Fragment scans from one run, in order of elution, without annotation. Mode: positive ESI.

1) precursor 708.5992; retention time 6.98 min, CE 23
184.0733 : 100.0
185.0770 : 27.3
186.0778 : 13.0

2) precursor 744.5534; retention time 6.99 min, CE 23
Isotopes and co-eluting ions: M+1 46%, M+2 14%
184.0732 : 100.0
744.5535 : 20.3

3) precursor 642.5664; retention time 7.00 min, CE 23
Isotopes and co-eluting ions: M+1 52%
74.0964 : 60.5
102.1277 : 100.0
135.0809 : 44.5
150.9091 : 39.7
194.0670 : 42.5
355.3211 : 40.6
356.3239 : 54.0
480.1063 : 36.6
624.5785 : 38.0

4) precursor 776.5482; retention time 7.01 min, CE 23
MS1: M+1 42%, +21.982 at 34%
184.0732 : 41.9
185.0767 : 4.0
385.2746 : 2.2
591.5342 : 100.0
592.5387 : 4.4
635.5025 : 67.1
636.5065 : 4.2

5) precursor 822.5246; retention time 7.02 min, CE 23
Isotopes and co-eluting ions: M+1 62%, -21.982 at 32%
86.0964 : 2.0
146.9816 : 2.4
184.0733 : 4.9
207.9983 : 4.2
571.4688 : 6.7
637.5184 : 14.7
695.4617 : 24.8
754.5353 : 100.0
755.5375 : 5.0

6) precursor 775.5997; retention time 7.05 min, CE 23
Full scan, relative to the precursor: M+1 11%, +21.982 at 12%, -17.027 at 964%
184.0732 : 100.0
590.5227 : 2.9
591.5345 : 27.3
634.4880 : 3.5
635.5030 : 13.8
732.4664 : 2.4
775.5975 : 20.1

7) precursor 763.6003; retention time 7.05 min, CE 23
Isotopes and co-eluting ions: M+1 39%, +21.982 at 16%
184.0732 : 100.0
577.5185 : 2.0
578.5221 : 15.8
623.5031 : 3.7
763.6005 : 22.7

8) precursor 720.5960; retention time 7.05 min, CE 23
184.0732 : 100.0
185.0770 : 3.9
186.0777 : 2.1

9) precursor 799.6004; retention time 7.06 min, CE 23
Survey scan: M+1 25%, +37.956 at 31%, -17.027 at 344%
184.0732 : 100.0
207.9981 : 7.7
799.6013 : 21.1

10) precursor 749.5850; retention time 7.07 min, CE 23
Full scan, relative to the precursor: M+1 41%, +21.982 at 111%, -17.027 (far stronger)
184.0732 : 100.0
749.5843 : 21.7

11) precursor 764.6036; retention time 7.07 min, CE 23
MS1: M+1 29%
184.0731 : 100.0
185.0768 : 12.2
579.5258 : 5.1
623.5024 : 59.5
624.5067 : 4.9
764.6013 : 24.7

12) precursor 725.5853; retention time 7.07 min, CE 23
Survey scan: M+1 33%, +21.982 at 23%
184.0731 : 100.0
666.4828 : 4.5
725.5845 : 27.8

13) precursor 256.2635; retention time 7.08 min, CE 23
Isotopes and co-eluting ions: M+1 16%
256.2633 : 100.0

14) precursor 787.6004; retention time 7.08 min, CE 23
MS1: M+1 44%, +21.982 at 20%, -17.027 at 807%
184.0732 : 46.3
185.0770 : 4.5
603.5341 : 100.0
604.5368 : 3.6
647.4998 : 3.9

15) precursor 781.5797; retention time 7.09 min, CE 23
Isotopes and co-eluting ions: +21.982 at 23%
86.0965 : 4.2
146.9817 : 8.9
184.0732 : 100.0
576.5055 : 4.6
596.5657 : 91.9
597.4849 : 4.4
597.5689 : 4.9
598.4886 : 23.9
640.5351 : 2.6
721.4785 : 4.1
722.4810 : 41.5

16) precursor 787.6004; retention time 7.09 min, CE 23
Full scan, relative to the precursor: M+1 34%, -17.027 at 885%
184.0731 : 100.0
603.5339 : 13.0
646.4869 : 5.5
744.4649 : 5.2
787.5986 : 21.5

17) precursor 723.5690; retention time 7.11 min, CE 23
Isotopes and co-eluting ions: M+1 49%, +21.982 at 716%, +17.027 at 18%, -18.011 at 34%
184.0732 : 100.0
185.0769 : 19.2
186.0777 : 12.4
359.2582 : 8.4
360.2614 : 9.7
362.2773 : 2.9
364.2612 : 2.6
365.2643 : 2.4
582.5414 : 10.6
723.5643 : 24.0

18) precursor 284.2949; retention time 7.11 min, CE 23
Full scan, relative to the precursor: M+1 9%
284.2946 : 100.0

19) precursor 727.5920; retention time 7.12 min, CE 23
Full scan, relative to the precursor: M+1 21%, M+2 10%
184.0732 : 100.0
185.0768 : 24.1
186.0776 : 10.6
544.5056 : 2.7
587.5026 : 7.7
668.4978 : 9.9
727.5880 : 33.2

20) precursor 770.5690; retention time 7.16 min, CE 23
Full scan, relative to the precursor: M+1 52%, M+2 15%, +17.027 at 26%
184.0731 : 100.0
770.5692 : 21.9

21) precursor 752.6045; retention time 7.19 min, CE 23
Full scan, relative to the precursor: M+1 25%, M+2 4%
184.0731 : 100.0
185.0769 : 13.5
611.5029 : 3.6
752.6039 : 26.7

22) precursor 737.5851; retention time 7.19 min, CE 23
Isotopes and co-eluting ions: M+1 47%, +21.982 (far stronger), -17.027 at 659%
164.0083 : 14.3
184.0732 : 100.0
185.0769 : 13.4
575.5023 : 3.7
597.4849 : 11.9
695.4619 : 14.0

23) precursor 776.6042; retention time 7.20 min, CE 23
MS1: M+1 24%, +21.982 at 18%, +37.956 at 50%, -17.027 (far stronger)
184.0733 : 100.0
185.0770 : 12.7
591.5345 : 53.2
592.5380 : 4.9
776.6035 : 23.4

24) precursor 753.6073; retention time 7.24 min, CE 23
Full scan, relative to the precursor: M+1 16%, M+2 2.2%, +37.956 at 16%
86.0964 : 4.6
146.9817 : 7.8
184.0732 : 100.0
185.0768 : 29.7
186.0776 : 22.9
187.0811 : 3.1
549.4874 : 3.5
571.4705 : 20.8
571.5247 : 3.9
613.5182 : 15.2
695.4596 : 27.0
695.5204 : 11.9

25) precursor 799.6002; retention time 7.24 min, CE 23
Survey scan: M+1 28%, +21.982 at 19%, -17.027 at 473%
184.0732 : 100.0
207.9982 : 2.7
799.6017 : 21.8

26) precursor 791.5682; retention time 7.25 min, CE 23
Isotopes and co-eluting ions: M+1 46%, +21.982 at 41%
184.0732 : 15.3
185.0771 : 2.2
605.5499 : 14.7
606.5530 : 100.0
649.5189 : 5.1
650.5218 : 63.0

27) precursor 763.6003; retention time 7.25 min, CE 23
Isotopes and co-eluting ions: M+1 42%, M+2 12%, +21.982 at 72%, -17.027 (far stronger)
184.0732 : 100.0
763.6005 : 21.4

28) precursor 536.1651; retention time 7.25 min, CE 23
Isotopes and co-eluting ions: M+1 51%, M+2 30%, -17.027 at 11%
149.0448 : 10.1
167.0555 : 10.3
221.0846 : 4.0
223.0636 : 5.2
239.0950 : 6.5
281.0511 : 24.1
297.0828 : 3.4
299.0618 : 100.0
341.0181 : 3.2
344.9764 : 2.7
359.0286 : 13.3
415.0368 : 44.7
503.1075 : 35.3
519.1389 : 6.3

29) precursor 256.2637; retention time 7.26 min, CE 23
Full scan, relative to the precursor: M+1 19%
256.2633 : 100.0

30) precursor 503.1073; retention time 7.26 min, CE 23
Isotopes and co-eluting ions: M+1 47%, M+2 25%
73.0468 : 5.7
91.0573 : 4.3
149.0448 : 30.3
167.0554 : 27.0
221.0843 : 9.1
239.0949 : 12.1
281.0509 : 31.0
299.0616 : 100.0
300.0622 : 2.6
326.9654 : 2.4
341.0177 : 6.4
344.9764 : 14.8
359.0284 : 23.1
415.0365 : 77.1
416.0368 : 3.1
503.1071 : 16.4

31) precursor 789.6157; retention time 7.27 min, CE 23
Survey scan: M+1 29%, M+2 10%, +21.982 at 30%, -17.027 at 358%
164.0082 : 5.2
184.0732 : 100.0
604.5375 : 8.2
605.5497 : 38.2
648.5036 : 14.7
649.5181 : 11.1
730.4824 : 4.5
746.4809 : 10.0
789.6163 : 20.5

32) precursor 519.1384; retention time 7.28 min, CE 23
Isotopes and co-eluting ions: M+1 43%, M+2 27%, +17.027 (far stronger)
73.0468 : 4.5
91.0573 : 3.9
149.0448 : 18.4
167.0554 : 17.2
221.0844 : 4.7
223.0634 : 6.2
239.0950 : 7.2
281.0509 : 31.1
297.0826 : 2.5
299.0616 : 100.0
341.0176 : 3.4
344.9763 : 13.2
359.0285 : 13.5
415.0365 : 44.7
503.1071 : 3.8

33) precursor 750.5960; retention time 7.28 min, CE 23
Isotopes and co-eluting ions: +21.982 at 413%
184.0732 : 100.0
750.5898 : 10.6

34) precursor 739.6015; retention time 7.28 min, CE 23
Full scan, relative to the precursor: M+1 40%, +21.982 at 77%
184.0732 : 100.0
680.5019 : 2.5
739.5966 : 33.9

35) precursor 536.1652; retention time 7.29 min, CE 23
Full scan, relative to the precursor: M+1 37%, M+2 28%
149.0450 : 14.9
150.0442 : 7.3
151.0419 : 5.0
167.0556 : 15.6
169.0517 : 6.7
202.0889 : 6.1
239.0946 : 4.9
281.0517 : 10.7
282.0509 : 18.2
282.2791 : 5.2
283.0486 : 25.6
284.0490 : 20.4
299.0615 : 48.4
299.0808 : 7.2
300.0621 : 69.9
301.0588 : 88.8
302.0594 : 69.0
360.0295 : 9.1
361.0271 : 10.8
362.0260 : 8.6
416.0368 : 13.2
417.0340 : 36.5
418.0346 : 74.9
505.1061 : 4.8
506.1056 : 100.0
520.5083 : 39.0
521.5123 : 18.4
522.1363 : 19.4

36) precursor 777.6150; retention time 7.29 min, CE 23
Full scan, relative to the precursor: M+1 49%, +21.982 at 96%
184.0732 : 100.0
185.0770 : 2.0
592.5381 : 7.8
777.6153 : 23.3

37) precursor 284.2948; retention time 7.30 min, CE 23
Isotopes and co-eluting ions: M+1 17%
284.2945 : 100.0

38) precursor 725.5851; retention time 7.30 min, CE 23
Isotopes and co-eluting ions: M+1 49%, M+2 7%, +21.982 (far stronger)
184.0731 : 100.0
666.4827 : 2.5
725.5846 : 23.7

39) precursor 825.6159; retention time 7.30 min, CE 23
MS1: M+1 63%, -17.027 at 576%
184.0732 : 100.0
825.6167 : 26.0

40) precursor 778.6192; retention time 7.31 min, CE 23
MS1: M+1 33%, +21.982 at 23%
184.0732 : 100.0
185.0769 : 12.5
637.5185 : 24.0
638.5210 : 2.3
778.6196 : 26.1

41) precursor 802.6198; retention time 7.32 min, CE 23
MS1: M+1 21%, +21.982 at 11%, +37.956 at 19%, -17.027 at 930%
184.0732 : 100.0
185.0769 : 11.0
617.5500 : 6.1
802.6190 : 26.8

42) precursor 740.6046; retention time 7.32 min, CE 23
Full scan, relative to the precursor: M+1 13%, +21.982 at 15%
184.0732 : 100.0
185.0769 : 13.1
599.5026 : 3.2
681.4849 : 3.6
682.5161 : 2.3
740.6074 : 26.5

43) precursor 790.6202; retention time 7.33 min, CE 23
184.0732 : 23.8
605.5497 : 100.0
606.5529 : 5.2
649.5179 : 5.6
790.6279 : 3.3

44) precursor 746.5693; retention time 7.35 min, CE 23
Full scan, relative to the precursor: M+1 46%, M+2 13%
184.0733 : 100.0
746.5692 : 21.1

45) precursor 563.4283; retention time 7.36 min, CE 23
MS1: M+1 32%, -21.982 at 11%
397.3311 : 0.5
563.4276 : 100.0

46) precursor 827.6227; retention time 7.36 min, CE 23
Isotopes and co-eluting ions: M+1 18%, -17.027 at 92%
184.0733 : 100.0
185.0769 : 21.4
186.0778 : 7.4
642.5506 : 2.6
827.6217 : 26.6

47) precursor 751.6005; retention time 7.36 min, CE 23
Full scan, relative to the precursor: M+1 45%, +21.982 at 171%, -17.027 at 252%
184.0733 : 100.0
751.6006 : 22.5

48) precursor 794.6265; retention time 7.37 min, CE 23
86.0964 : 10.7
146.9817 : 21.9
184.0732 : 96.6
589.5184 : 11.1
611.5003 : 65.0
612.5037 : 5.2
653.5418 : 6.4
735.4930 : 100.0
736.4966 : 9.3

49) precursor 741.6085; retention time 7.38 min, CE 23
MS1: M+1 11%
184.0732 : 100.0
185.0769 : 21.0
186.0777 : 10.7
558.5226 : 2.6
601.5185 : 16.6
682.5164 : 14.9
741.6047 : 32.8

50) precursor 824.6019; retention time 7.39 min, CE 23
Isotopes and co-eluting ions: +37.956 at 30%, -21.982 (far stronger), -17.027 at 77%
146.9818 : 2.5
184.0732 : 100.0
185.0768 : 2.0
639.5317 : 2.6
640.5317 : 5.0
641.5353 : 21.0
697.4780 : 4.5
756.5505 : 16.2
764.5253 : 4.3
765.5286 : 29.1
824.6031 : 45.5

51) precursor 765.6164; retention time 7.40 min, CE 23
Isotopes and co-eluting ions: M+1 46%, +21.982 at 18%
184.0731 : 100.0
765.6158 : 26.6

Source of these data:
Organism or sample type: Homo sapiens
Acquired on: Thermo Orbitrap Exploris 240
Preparation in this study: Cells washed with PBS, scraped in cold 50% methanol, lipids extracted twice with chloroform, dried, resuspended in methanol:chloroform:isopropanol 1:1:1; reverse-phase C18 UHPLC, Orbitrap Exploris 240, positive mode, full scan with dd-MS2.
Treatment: mock infection
Time: 24 hours post infection
Material: cultured fibroblast cells
Strain: HFF-hTERT fibroblasts
Data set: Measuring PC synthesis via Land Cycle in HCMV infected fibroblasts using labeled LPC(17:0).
